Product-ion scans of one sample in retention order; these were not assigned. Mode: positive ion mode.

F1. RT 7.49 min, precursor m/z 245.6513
strong (>30%): 124.087
medium (5-30%): 83.059 107.059 125.088 145.099 148.089 159.117 185.128 225.132
weak (<5%): 100.976 116.970 189.074

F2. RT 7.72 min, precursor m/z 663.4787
strong (>30%): 487.808 551.331

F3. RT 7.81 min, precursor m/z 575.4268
strong (>30%): 575.413

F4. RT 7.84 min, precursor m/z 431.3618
strong (>30%): 151.076
medium (5-30%): 111.079 145.105 149.135 152.079 177.091 193.125 205.122 221.119 429.307

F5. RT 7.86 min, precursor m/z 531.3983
strong (>30%): 431.245 469.293

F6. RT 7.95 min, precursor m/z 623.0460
strong (>30%): 477.988 540.008 558.017
medium (5-30%): 331.958 353.954 393.974 413.977 415.974 455.990 475.997 541.009 559.023

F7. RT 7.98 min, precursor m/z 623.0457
strong (>30%): 477.991 540.008
medium (5-30%): 331.954 351.957 353.958 393.973 413.976 415.972 455.986 457.986 475.996 478.990 541.007 558.016
weak (<5%): 289.946 395.964

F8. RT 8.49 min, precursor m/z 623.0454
strong (>30%): 477.990 540.007
medium (5-30%): 351.964 353.957 393.969 413.978 415.971 455.988 475.995 541.007 558.018
weak (<5%): 331.951 457.985 559.021

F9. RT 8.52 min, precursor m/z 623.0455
strong (>30%): 477.989 540.006 558.017
medium (5-30%): 291.936 331.951 351.959 353.952 393.970 413.979 415.974 455.989 475.994 478.994 541.008 559.019
weak (<5%): 289.947

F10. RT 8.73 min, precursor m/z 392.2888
strong (>30%): 136.040
medium (5-30%): 80.949 85.100 108.044 110.062 121.101 154.052 305.170 348.295 374.271
weak (<5%): 200.986

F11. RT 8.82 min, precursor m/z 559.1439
strong (>30%): 57.937 80.948 184.887 223.100 237.114 242.847 284.813 301.053 344.797

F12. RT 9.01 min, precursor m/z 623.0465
strong (>30%): 477.988 540.006
medium (5-30%): 289.944 331.954 393.970 413.976 415.974 455.988 475.993 541.014 558.016

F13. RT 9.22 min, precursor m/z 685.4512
strong (>30%): 80.947 282.025

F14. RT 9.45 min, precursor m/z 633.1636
strong (>30%): 184.893 252.878 287.004 301.058 312.225

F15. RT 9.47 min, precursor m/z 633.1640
strong (>30%): 80.948 184.890 223.063 299.063 355.063 356.073 357.071 373.099
medium (5-30%): 73.047 224.061 281.052 285.008 359.062

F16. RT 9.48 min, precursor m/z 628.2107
strong (>30%): 223.065 299.063 300.061 355.071 356.075
medium (5-30%): 73.048 149.045 184.886 225.043 267.001 281.055 285.008 286.010 357.064 360.029 371.096 372.103 373.098

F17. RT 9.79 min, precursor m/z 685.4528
strong (>30%): 80.949 82.946 90.979 184.890 190.902 226.954 284.812 342.775 683.629
medium (5-30%): 123.041 182.894 197.078 216.926 282.820 344.777 369.019 369.792 607.381

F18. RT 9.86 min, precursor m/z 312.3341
strong (>30%): 69.072 83.088 88.075 95.087 102.092 116.110 228.231
medium (5-30%): 93.071 133.104

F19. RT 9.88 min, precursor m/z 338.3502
strong (>30%): 69.071 79.055 81.071 83.086 93.070 95.086 97.066 97.102 100.077 107.086 109.103 111.081 114.092 121.102 135.117 149.134
medium (5-30%): 86.061 125.097

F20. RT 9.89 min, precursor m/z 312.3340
strong (>30%): 74.061 88.077 97.103 100.077 102.091 111.117 116.107 144.140
medium (5-30%): 93.072 107.085 172.169 186.185

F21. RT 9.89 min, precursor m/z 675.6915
strong (>30%): 338.343
medium (5-30%): 97.101 303.306 321.316 339.347
weak (<5%): 95.086 109.102 111.118 128.107 135.117 149.132 156.141 170.154 198.188 212.202 240.233 268.267 322.319

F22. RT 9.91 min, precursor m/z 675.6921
strong (>30%): 338.343
medium (5-30%): 135.118 303.305 321.316 339.346
weak (<5%): 83.087 97.102 109.101 111.118 114.093 121.102 128.108 139.112 149.133 226.218 268.264 304.308 322.318

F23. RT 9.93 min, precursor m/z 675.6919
strong (>30%): 338.343
medium (5-30%): 97.102 135.117 303.306 321.316 322.319 339.346
weak (<5%): 83.086 111.118 114.092 123.118 128.108 142.123 149.133 163.149 226.217 268.267 304.309

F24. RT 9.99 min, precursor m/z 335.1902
strong (>30%): 69.071 79.054 81.071 83.086 93.071 95.086 97.066 97.102 100.076 107.086 109.102 111.081 121.101 135.118
medium (5-30%): 86.060 111.117 114.093 149.133

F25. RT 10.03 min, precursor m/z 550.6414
strong (>30%): 80.949 82.945 90.976 184.889 221.125 237.108 263.140 284.816 489.245

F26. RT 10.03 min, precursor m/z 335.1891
strong (>30%): 69.070 79.055 81.071 83.086 86.060 93.070 95.086 97.066 97.101 100.075 107.086 109.102 111.081 114.091 121.102 125.097 135.117 149.135

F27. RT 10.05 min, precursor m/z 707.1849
strong (>30%): 200.952 223.062 225.057 266.999 268.994 343.010 355.068 356.081 357.070 358.073 359.026 360.026 371.103 431.085
medium (5-30%): 299.064 365.194 429.089 607.392

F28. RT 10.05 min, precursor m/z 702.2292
strong (>30%): 223.062 299.064 355.070 359.028 371.103
medium (5-30%): 73.048 167.057 225.048 281.054 285.009 297.087 341.019 356.071 357.069 360.022 372.099 429.091 430.091

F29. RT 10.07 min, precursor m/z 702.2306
strong (>30%): 223.065 299.061 355.070 356.072 359.028
medium (5-30%): 149.046 167.056 281.052 285.015 297.081 301.062 342.017 357.065 360.030 361.028 371.102 373.101 429.094

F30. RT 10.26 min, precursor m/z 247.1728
strong (>30%): 124.088
medium (5-30%): 76.933 83.061 107.062 125.090 148.087
weak (<5%): 59.930 66.034 80.948 135.968 149.092 165.115

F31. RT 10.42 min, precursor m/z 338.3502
strong (>30%): 69.071 81.071 83.087 93.071 95.087 97.065 97.101 100.076 107.086 109.102 111.082 114.092 121.102 135.118
medium (5-30%): 72.045 111.119 125.097 149.133

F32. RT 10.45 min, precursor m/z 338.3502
strong (>30%): 69.071 81.071 83.086 93.070 95.086 97.065 97.102 100.077 107.086 109.103 111.081 121.103 135.118
medium (5-30%): 79.055 114.092 123.118 139.112 149.134

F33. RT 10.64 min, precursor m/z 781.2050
strong (>30%): 302.832 355.079 357.070 371.101 373.097 431.102 479.229

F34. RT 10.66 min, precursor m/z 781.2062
strong (>30%): 223.064 299.060 301.061 355.072 356.069 357.068 358.075 359.027 371.102 372.105 373.099 429.085 431.082
medium (5-30%): 147.064 281.050 300.061 430.089 446.115

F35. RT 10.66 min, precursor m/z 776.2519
strong (>30%): 299.062 355.070 356.073 357.068 371.104
medium (5-30%): 149.046 223.066 281.054 285.010 297.083 359.029 360.025 372.101 373.094 429.090 430.087 445.122 447.119

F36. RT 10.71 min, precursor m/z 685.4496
strong (>30%): 158.964 383.191 469.220 519.253

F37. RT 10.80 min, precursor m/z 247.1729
strong (>30%): 124.088
medium (5-30%): 83.061 107.060 125.089 148.088
weak (<5%): 66.037 80.947 94.943 181.962 204.871 230.887

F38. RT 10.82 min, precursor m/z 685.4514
strong (>30%): 80.949 197.077 216.923 318.146 601.014 682.581

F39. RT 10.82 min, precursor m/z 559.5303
strong (>30%): 80.950 123.042 158.966 251.116 284.819 285.824 557.483

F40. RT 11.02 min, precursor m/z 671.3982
strong (>30%): 208.892 291.092 668.375

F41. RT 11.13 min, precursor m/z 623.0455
strong (>30%): 477.989 540.006 558.018
medium (5-30%): 216.921 284.812 291.940 311.946 331.951 393.974 395.974 413.979 415.981 455.988 457.980 475.997 478.989 541.006 542.009

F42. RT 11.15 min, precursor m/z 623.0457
strong (>30%): 477.986 540.009 558.019
medium (5-30%): 216.926 331.957 353.953 354.951 393.968 413.976 415.977 455.986 475.994 541.010

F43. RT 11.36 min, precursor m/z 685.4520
strong (>30%): 181.086 206.892 216.922 218.919 223.091 226.951 256.957 683.506

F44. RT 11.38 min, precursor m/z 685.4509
strong (>30%): 90.974 148.984 216.925 226.954 501.254 519.269

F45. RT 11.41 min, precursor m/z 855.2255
strong (>30%): 216.924 226.954 355.069 357.069 371.105 372.099 430.094
medium (5-30%): 90.978 237.102 281.049 296.875 301.060 352.897 373.098 429.092 431.087 618.984 852.873

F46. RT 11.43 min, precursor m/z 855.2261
strong (>30%): 216.924 355.073 357.075 371.101 431.084
medium (5-30%): 223.063 224.061 299.065 300.069 330.865 352.896 356.070 358.064 359.030 372.094 373.106 445.117 446.117

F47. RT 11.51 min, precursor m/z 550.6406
strong (>30%): 80.948 90.976 158.964 218.921 365.189 479.261

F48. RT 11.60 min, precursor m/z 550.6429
strong (>30%): 107.967 207.097 209.078 279.123 313.900 315.186 349.166 383.000 548.380

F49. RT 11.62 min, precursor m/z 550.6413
strong (>30%): 82.946 90.978 132.988 142.956 158.965 193.080 216.924 218.921 235.126

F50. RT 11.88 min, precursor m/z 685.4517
strong (>30%): 158.969 200.953 216.924 226.950 261.125 308.886 352.794
medium (5-30%): 90.975 304.976

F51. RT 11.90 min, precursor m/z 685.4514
strong (>30%): 216.923 226.951
medium (5-30%): 90.976 158.964 218.918 342.927 352.803 453.211

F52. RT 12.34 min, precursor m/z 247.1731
strong (>30%): 124.087
medium (5-30%): 83.060 107.060 125.090 148.087
weak (<5%): 66.034 80.951 84.064 108.062 117.964 119.976 145.967 149.088 165.114 189.116

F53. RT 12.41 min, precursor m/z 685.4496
strong (>30%): 216.922 218.921 226.952
medium (5-30%): 148.981 158.965 288.832 299.130

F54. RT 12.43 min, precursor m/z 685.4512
strong (>30%): 90.978 158.964 216.922 226.951
medium (5-30%): 197.079 218.919 289.945 345.125 411.049 683.569

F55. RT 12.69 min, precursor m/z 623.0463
strong (>30%): 226.954 477.988 540.007
medium (5-30%): 80.948 90.977 158.964 216.926 218.920 290.926 393.969 395.970 413.983 415.972 455.985 475.993 541.003 558.013 559.029

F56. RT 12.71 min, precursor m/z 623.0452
strong (>30%): 477.993 540.007
medium (5-30%): 90.979 158.965 168.005 216.921 226.950 274.936 317.094 349.963 393.970 413.977 415.978 455.989 457.003 475.998 540.998 558.020

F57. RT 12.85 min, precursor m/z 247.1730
strong (>30%): 124.088
medium (5-30%): 83.060 107.061 148.088
weak (<5%): 66.035 80.948 125.091 135.971 149.094 165.113 189.115

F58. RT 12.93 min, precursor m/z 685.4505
strong (>30%): 158.965 216.928 226.952 243.951 280.894
medium (5-30%): 206.895 253.140 344.861 353.903

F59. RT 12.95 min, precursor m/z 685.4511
strong (>30%): 158.965 216.922 226.953
medium (5-30%): 90.976 148.982 182.095 206.901 218.917 252.877 352.908 412.857 540.455 683.591

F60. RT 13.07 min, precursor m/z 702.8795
strong (>30%): 226.953
medium (5-30%): 80.949 90.977 158.964 200.959 216.923 294.944 303.155 362.926 369.110 430.921
weak (<5%): 208.889

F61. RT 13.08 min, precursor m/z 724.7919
strong (>30%): 685.435 686.444
medium (5-30%): 158.964 200.953 216.923 218.920 226.955 410.861 519.259 687.436
weak (<5%): 267.122 294.934 401.022 551.330

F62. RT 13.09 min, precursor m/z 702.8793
strong (>30%): 226.953
medium (5-30%): 158.966 200.955 216.925 294.939 362.921 430.913
weak (<5%): 90.974 225.920 227.962 266.849 268.958 296.865 699.614

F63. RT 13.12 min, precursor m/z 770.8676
strong (>30%): 226.952 430.915
medium (5-30%): 158.964 200.955 216.925 227.958 232.913 294.940 362.928 498.909
weak (<5%): 90.979 352.906 422.888 432.858 456.849 556.880

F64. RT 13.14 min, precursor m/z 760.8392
strong (>30%): 216.923 226.952 352.898
medium (5-30%): 101.073 158.965 200.951 218.922 294.938 336.927 354.901 362.926 420.884 421.894 422.879 430.916 488.870 490.863
weak (<5%): 404.916

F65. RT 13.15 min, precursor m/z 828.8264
strong (>30%): 226.952 352.898 420.884 430.915
medium (5-30%): 90.978 158.966 200.949 216.923 218.921 227.953 294.937 336.930 354.896 362.926 422.887 488.869 490.875 624.845

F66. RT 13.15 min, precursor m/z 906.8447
strong (>30%): 226.953 247.169 362.924 430.913 498.899
medium (5-30%): 90.979 124.089 158.966 200.952 294.938 336.924 363.933 500.907 556.875 566.884 634.881 702.862 770.847

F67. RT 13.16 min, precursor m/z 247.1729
strong (>30%): 124.088
medium (5-30%): 83.061 107.062 125.091 148.087
weak (<5%): 66.035 84.064 149.091 165.114

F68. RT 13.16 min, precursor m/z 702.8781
strong (>30%): 226.952
medium (5-30%): 90.977 158.964 294.938 362.925 430.911
weak (<5%): 200.953 227.955 228.958 242.924 294.865 362.861 363.931 378.906 431.920 432.921 498.907

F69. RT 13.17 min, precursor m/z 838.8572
strong (>30%): 226.953 362.926 430.914
medium (5-30%): 158.966 227.955 294.938 363.931 498.903 566.887 634.875
weak (<5%): 90.977 200.953 420.889 431.922 432.845 432.914 499.901 702.856

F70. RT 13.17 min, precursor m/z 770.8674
strong (>30%): 226.953 362.927
medium (5-30%): 158.965 294.939 430.915 498.902
weak (<5%): 90.977 197.013 200.956 216.923 227.955 228.959 352.899 363.933 431.914 432.846 598.855 702.867

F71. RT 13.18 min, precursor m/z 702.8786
strong (>30%): 226.952
medium (5-30%): 158.965 294.939 362.926 430.913
weak (<5%): 64.978 90.978 200.951 227.958 228.955 363.929 498.912 634.883

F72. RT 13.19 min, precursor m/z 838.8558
strong (>30%): 226.953 362.926 430.913
medium (5-30%): 294.942 363.928 431.916 498.902 499.905 566.891 634.875
weak (<5%): 90.977 158.960 200.955 306.887 420.890 432.838 510.854 702.862

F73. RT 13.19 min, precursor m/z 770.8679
strong (>30%): 226.952 362.926 430.914
medium (5-30%): 158.966 294.939 498.899
weak (<5%): 90.977 200.952 216.918 227.953 238.910 295.947 296.874 336.927 431.926 566.886 702.865

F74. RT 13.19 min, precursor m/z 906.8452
strong (>30%): 226.953 362.928 430.914
medium (5-30%): 124.085 158.964 247.167 294.934 363.929 431.911 498.901 566.889 634.878
weak (<5%): 227.962 242.926 352.899 442.855 500.821 564.842

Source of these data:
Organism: Homo sapiens
Acquired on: maXis
Preparation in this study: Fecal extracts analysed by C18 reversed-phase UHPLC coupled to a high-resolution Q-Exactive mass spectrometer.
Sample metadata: material: feces; clinical group: ulcerative colitis
Data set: IBD Severity Part 2 Human Samples
